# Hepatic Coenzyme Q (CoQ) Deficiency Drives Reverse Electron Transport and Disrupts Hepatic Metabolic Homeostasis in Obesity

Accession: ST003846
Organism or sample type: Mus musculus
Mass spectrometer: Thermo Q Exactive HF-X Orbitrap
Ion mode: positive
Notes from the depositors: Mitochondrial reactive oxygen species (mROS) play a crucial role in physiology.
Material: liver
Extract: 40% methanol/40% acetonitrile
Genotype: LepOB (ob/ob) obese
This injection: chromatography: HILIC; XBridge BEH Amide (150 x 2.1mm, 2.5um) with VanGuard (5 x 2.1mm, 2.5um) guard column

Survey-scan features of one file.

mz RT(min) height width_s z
250.941 4.40 1.4e4 6 -
240.181 4.42 5.1e4 13 -
817.041 4.42 3.0e4 18 -
399.037 4.42 1.9e4 12 -
285.083 4.42 1.7e4 7 -
898.092 4.42 1.6e4 6 -
84.045 4.42 1.5e4 13 -
648.063 4.44 9.0e4 10 -
391.284 4.44 8.8e4 241 -
795.059 4.44 6.4e4 12 1
139.123 4.44 4.4e4 254 -
129.021 4.44 4.1e4 12 -
175.123 4.44 3.5e4 38 -
751.095 4.44 3.4e4 7 -
172.061 4.44 3.2e4 14 -
378.047 4.44 2.8e4 12 -
126.000 4.44 2.5e4 7 -
150.008 4.44 1.9e4 10 -
178.036 4.44 1.8e4 174 -
920.074 4.44 1.6e4 5 -
118.109 4.46 1.7e5 9 -
125.996 4.46 1.5e5 9 -
282.120 4.46 1.3e5 7 1
626.081 4.46 1.2e5 7 -
126.048 4.46 1.2e5 43 -
257.117 4.46 6.8e4 9 -
127.028 4.46 5.2e4 11 -
400.029 4.46 4.7e4 9 -
398.900 4.46 4.0e4 11 -
153.041 4.46 3.9e4 9 -
126.037 4.46 3.0e4 7 -
136.022 4.46 2.6e4 43 -
628.077 4.46 2.4e4 5 -
507.146 4.46 2.1e4 11 -
518.093 4.46 2.0e4 6 -
163.112 4.46 1.6e4 31 -
149.003 4.46 1.4e4 18 -
311.965 4.49 1.6e5 13 -
126.049 4.49 1.2e5 10 -
189.087 4.49 8.9e4 14 -
